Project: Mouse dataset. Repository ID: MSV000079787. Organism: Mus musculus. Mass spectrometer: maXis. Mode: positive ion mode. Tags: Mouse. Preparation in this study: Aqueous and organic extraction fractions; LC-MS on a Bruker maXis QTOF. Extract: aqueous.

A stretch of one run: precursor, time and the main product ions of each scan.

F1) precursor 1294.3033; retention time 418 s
- DOMINANT [> 50 %]: 244.091, 357.136, 246.109, 470.222, 229.085
- MAJOR [15–50 %]: 357.177, 458.189, 133.060, 199.104, 226.080

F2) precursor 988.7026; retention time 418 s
- DOMINANT [> 50 %]: 244.093, 357.136, 129.101, 120.080
- MAJOR [15–50 %]: 136.075, 227.100, 246.105, 235.106, 187.142, 581.277

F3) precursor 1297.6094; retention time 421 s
- DOMINANT [> 50 %]: 244.092, 357.146
- MAJOR [15–50 %]: 136.078, 120.079, 229.082, 204.086, 387.180, 129.101, 1217.635, 319.194

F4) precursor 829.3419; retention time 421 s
- DOMINANT [> 50 %]: 129.101
- MAJOR [15–50 %]: 120.080, 136.075, 186.124, 169.095, 159.089, 527.234, 132.078, 258.116, 212.101

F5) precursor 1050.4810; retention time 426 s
- DOMINANT [> 50 %]: 120.081, 244.092, 136.074, 133.058
- MAJOR [15–50 %]: 129.102, 357.137, 246.108, 201.084, 357.175, 229.081

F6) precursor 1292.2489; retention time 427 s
- DOMINANT [> 50 %]: 244.094, 120.078
- MAJOR [15–50 %]: 470.219, 357.140, 523.880, 246.107, 101.069, 659.099, 136.082, 252.133

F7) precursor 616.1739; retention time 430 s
- DOMINANT [> 50 %]: 616.177
- MAJOR [15–50 %]: 557.162, 614.169
- MINOR [4–15 %]: 558.165, 378.417, 212.092, 466.976, 555.164, 179.049, 536.800

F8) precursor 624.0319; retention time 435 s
- DOMINANT [> 50 %]: 622.029
- MINOR [4–15 %]: 540.007, 477.988, 558.017
- TRACE [≤ 4 %]: 624.031, 475.991, 393.969, 455.985, 331.955, 413.975

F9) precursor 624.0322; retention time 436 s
- DOMINANT [> 50 %]: 622.028
- MAJOR [15–50 %]: 540.003
- MINOR [4–15 %]: 477.989, 475.992, 558.012
- TRACE [≤ 4 %]: 393.970, 455.987, 624.030, 415.974, 331.953

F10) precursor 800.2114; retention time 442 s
- DOMINANT [> 50 %]: 129.101, 120.080, 121.082, 622.020
- MAJOR [15–50 %]: 159.088, 136.075, 173.090, 200.143, 355.165, 729.730

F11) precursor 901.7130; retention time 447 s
- DOMINANT [> 50 %]: 129.101, 159.090, 120.080
- MAJOR [15–50 %]: 622.039, 136.078, 357.212, 185.092, 201.124, 254.151, 528.232

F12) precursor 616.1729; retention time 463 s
- DOMINANT [> 50 %]: 616.172
- MAJOR [15–50 %]: 557.160, 120.084, 407.074, 517.889, 447.036, 210.888, 374.251, 490.383, 510.834

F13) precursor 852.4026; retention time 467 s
- DOMINANT [> 50 %]: 437.193
- MAJOR [15–50 %]: 438.195
- MINOR [4–15 %]: 143.114, 120.079, 136.076, 155.081, 200.138, 110.072, 169.094, 129.102

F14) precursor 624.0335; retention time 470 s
- DOMINANT [> 50 %]: 622.029
- MINOR [4–15 %]: 540.007, 558.013
- TRACE [≤ 4 %]: 624.034, 477.990, 475.995, 393.971, 413.978

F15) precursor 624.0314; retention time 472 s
- DOMINANT [> 50 %]: 622.029
- MINOR [4–15 %]: 540.006, 477.988, 558.016
- TRACE [≤ 4 %]: 475.994, 393.970, 455.988, 624.034, 541.007, 413.979

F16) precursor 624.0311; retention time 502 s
- DOMINANT [> 50 %]: 622.028
- MINOR [4–15 %]: 540.006, 477.988, 558.017
- TRACE [≤ 4 %]: 475.996, 415.970, 624.030, 413.975, 455.984, 393.971

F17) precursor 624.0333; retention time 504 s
- DOMINANT [> 50 %]: 622.028
- MINOR [4–15 %]: 540.005, 477.987, 558.016
- TRACE [≤ 4 %]: 455.986, 393.971, 624.033, 413.977, 475.992

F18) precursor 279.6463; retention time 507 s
- DOMINANT [> 50 %]: 184.073
- MAJOR [15–50 %]: 124.999, 162.947, 136.930, 180.956, 112.991, 118.921, 104.107, 131.001, 198.966

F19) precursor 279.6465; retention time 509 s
- DOMINANT [> 50 %]: 184.073, 104.106
- MAJOR [15–50 %]: 112.991, 180.957, 136.931, 162.946, 198.971, 118.919, 210.965, 154.943

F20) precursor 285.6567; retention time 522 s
- DOMINANT [> 50 %]: 184.074, 136.930
- MAJOR [15–50 %]: 192.955, 154.941, 104.106, 124.999, 210.970, 112.990, 118.919, 162.946

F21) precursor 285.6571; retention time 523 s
- DOMINANT [> 50 %]: 184.073, 136.931
- MAJOR [15–50 %]: 162.947, 112.989, 104.106, 180.959, 192.957, 154.940, 118.920, 210.965

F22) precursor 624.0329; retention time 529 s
- DOMINANT [> 50 %]: 622.028
- MINOR [4–15 %]: 540.006, 477.989, 558.017, 393.971
- TRACE [≤ 4 %]: 475.992, 455.985, 413.977, 624.033, 541.011

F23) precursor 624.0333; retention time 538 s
- DOMINANT [> 50 %]: 622.030
- MINOR [4–15 %]: 540.006, 477.988, 393.971
- TRACE [≤ 4 %]: 558.017, 624.027, 475.991, 455.987

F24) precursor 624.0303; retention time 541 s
- DOMINANT [> 50 %]: 622.029
- MINOR [4–15 %]: 540.005, 477.987, 558.018
- TRACE [≤ 4 %]: 393.968, 455.988, 624.033, 413.975, 415.972, 541.007

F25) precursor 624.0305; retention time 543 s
- DOMINANT [> 50 %]: 622.029
- MINOR [4–15 %]: 540.006, 558.014, 477.990
- TRACE [≤ 4 %]: 393.971, 624.035, 415.974, 475.993, 413.977, 331.957

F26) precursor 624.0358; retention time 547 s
- DOMINANT [> 50 %]: 622.029
- MINOR [4–15 %]: 540.003, 477.988, 558.015
- TRACE [≤ 4 %]: 624.031, 393.972, 475.995, 455.988, 413.978, 331.952

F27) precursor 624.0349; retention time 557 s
- DOMINANT [> 50 %]: 622.029
- MINOR [4–15 %]: 540.005, 477.989, 558.015
- TRACE [≤ 4 %]: 393.970, 624.029, 475.996, 455.987, 413.977

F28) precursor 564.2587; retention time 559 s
- DOMINANT [> 50 %]: 477.226, 459.217
- MAJOR [15–50 %]: 192.955, 495.235, 210.965, 136.930, 534.250, 479.230, 478.228, 344.106

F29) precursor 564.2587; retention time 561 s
- DOMINANT [> 50 %]: 477.229, 459.222
- MAJOR [15–50 %]: 495.234, 460.220, 534.252, 192.960, 520.271, 346.893, 210.970, 228.973

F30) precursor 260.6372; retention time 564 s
- DOMINANT [> 50 %]: 136.930, 118.921
- MAJOR [15–50 %]: 154.940, 192.956, 112.993, 211.968, 140.923, 162.952
- MINOR [4–15 %]: 102.926, 130.994

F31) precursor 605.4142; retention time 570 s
- DOMINANT [> 50 %]: 605.421
- MAJOR [15–50 %]: 459.218, 477.229, 104.106, 478.232, 210.964
- MINOR [4–15 %]: 495.249, 136.928, 468.233, 161.982

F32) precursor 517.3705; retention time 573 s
- DOMINANT [> 50 %]: 517.369
- MAJOR [15–50 %]: 473.246
- MINOR [4–15 %]: 323.227, 388.974, 407.432, 143.013, 252.982, 245.938, 293.051, 322.658

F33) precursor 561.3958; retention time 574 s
- DOMINANT [> 50 %]: 561.398
- MAJOR [15–50 %]: 477.225, 495.240
- MINOR [4–15 %]: 192.955, 421.198, 421.046, 488.186, 476.581, 402.434, 211.982

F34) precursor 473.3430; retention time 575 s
- DOMINANT [> 50 %]: 473.342
- MAJOR [15–50 %]: 471.261
- MINOR [4–15 %]: 121.081, 353.367, 348.769, 352.414, 432.189, 250.969, 326.854, 385.899

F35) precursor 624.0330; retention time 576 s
- DOMINANT [> 50 %]: 622.030
- MINOR [4–15 %]: 540.005, 558.017, 477.989
- TRACE [≤ 4 %]: 475.993, 624.035, 455.986, 393.972, 541.008, 413.981

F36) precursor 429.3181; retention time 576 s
- DOMINANT [> 50 %]: 429.317
- MINOR [4–15 %]: 212.998, 248.852, 289.234, 254.977, 324.824, 318.072, 305.952, 339.219, 282.969

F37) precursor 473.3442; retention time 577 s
- DOMINANT [> 50 %]: 473.341
- MINOR [4–15 %]: 219.035, 351.891, 398.360, 221.001, 379.909, 245.008, 378.204, 317.013, 425.184

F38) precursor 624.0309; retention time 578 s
- DOMINANT [> 50 %]: 622.029
- MINOR [4–15 %]: 540.007, 477.991, 558.014, 393.970, 455.984
- TRACE [≤ 4 %]: 475.992, 413.979, 624.032, 415.973

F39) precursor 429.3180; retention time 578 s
- DOMINANT [> 50 %]: 429.317
- MAJOR [15–50 %]: 191.963, 339.209
- MINOR [4–15 %]: 338.371, 246.966, 306.231, 154.935, 176.147, 192.960, 307.976

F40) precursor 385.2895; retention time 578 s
- DOMINANT [> 50 %]: 385.289
- MINOR [4–15 %]: 360.245, 228.911, 233.901, 234.016, 306.771, 138.913, 321.210, 279.026, 343.217

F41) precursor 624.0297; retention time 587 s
- DOMINANT [> 50 %]: 622.029
- MINOR [4–15 %]: 540.005, 477.989, 558.014, 393.969
- TRACE [≤ 4 %]: 413.977, 331.953, 475.991, 624.031, 455.987

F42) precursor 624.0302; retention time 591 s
- DOMINANT [> 50 %]: 622.029
- MINOR [4–15 %]: 540.006, 477.988, 558.016
- TRACE [≤ 4 %]: 624.031, 455.989, 393.970, 413.979, 475.993, 331.954

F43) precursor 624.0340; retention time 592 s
- DOMINANT [> 50 %]: 622.029
- MINOR [4–15 %]: 540.006, 477.989, 558.017
- TRACE [≤ 4 %]: 475.993, 393.972, 415.973, 624.032, 541.009, 455.986

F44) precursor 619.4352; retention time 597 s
- DOMINANT [> 50 %]: 540.004
- MAJOR [15–50 %]: 477.990, 558.018, 393.970, 475.994, 619.439, 415.971, 413.979, 455.988
- MINOR [4–15 %]: 541.009

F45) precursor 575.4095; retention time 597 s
- DOMINANT [> 50 %]: 575.410
- MINOR [4–15 %]: 412.363, 366.876, 149.132, 302.215, 201.129, 426.837, 385.363, 452.341, 513.491

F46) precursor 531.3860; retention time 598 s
- DOMINANT [> 50 %]: 531.382
- MAJOR [15–50 %]: 342.309
- MINOR [4–15 %]: 431.482, 351.954, 320.392, 358.259, 343.932, 529.307, 471.032, 502.296

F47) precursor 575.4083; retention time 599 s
- DOMINANT [> 50 %]: 575.410
- MINOR [4–15 %]: 456.494, 415.887, 167.052, 384.684, 363.408, 386.153, 365.330, 531.163, 368.953

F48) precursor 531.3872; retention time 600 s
- DOMINANT [> 50 %]: 531.384
- MINOR [4–15 %]: 524.472, 348.379, 495.451, 438.134, 299.911, 423.876, 501.579, 222.997, 428.997

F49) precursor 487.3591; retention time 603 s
- DOMINANT [> 50 %]: 487.356
- MINOR [4–15 %]: 247.970, 241.928, 277.323, 339.103, 320.951, 353.165, 409.165, 149.105, 444.152

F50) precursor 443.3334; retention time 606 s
- DOMINANT [> 50 %]: 443.337
- MAJOR [15–50 %]: 337.701, 260.312, 305.062, 386.975, 200.038, 269.962, 247.927, 253.314, 318.876

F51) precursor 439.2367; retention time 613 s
- DOMINANT [> 50 %]: 337.205, 319.196
- MAJOR [15–50 %]: 320.195, 355.210, 338.212, 135.002
- MINOR [4–15 %]: 405.229, 266.942, 102.070, 373.059

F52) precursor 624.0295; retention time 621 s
- DOMINANT [> 50 %]: 622.029
- MINOR [4–15 %]: 540.007, 477.991, 558.016
- TRACE [≤ 4 %]: 393.972, 541.005, 455.989, 475.993, 624.035, 331.953

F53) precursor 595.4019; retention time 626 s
- DOMINANT [> 50 %]: 317.178, 335.188
- MAJOR [15–50 %]: 318.180
- MINOR [4–15 %]: 336.193, 341.175, 319.178, 208.201, 233.092, 317.020, 415.032

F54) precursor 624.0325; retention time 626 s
- DOMINANT [> 50 %]: 622.029
- MAJOR [15–50 %]: 540.006
- MINOR [4–15 %]: 477.988, 558.016
- TRACE [≤ 4 %]: 393.970, 475.993, 415.972, 455.989, 624.031, 413.976

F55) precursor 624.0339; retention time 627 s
- DOMINANT [> 50 %]: 622.030
- MINOR [4–15 %]: 540.005, 477.989, 558.014
- TRACE [≤ 4 %]: 624.033, 393.967, 413.976, 455.988

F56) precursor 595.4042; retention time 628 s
- DOMINANT [> 50 %]: 317.179
- MAJOR [15–50 %]: 335.192, 336.196, 318.178, 341.171
- MINOR [4–15 %]: 319.176, 173.091, 532.227, 557.455, 302.205

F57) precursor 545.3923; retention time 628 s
- DOMINANT [> 50 %]: 545.398, 317.178
- MAJOR [15–50 %]: 335.193, 318.179
- MINOR [4–15 %]: 336.198, 404.714, 110.977, 295.198, 323.041, 314.089

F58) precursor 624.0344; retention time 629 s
- DOMINANT [> 50 %]: 622.029
- MINOR [4–15 %]: 540.005, 477.992, 558.018
- TRACE [≤ 4 %]: 624.031, 475.991, 455.988, 393.973, 541.009

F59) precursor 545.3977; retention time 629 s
- DOMINANT [> 50 %]: 545.401, 317.180
- MAJOR [15–50 %]: 335.188, 318.182
- MINOR [4–15 %]: 511.181, 448.042, 216.949, 317.697, 485.065, 332.931

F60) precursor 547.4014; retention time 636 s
- DOMINANT [> 50 %]: 311.188, 293.178, 329.199
- MAJOR [15–50 %]: 545.398, 312.194, 294.178
- MINOR [4–15 %]: 330.207, 313.195, 365.688, 494.875
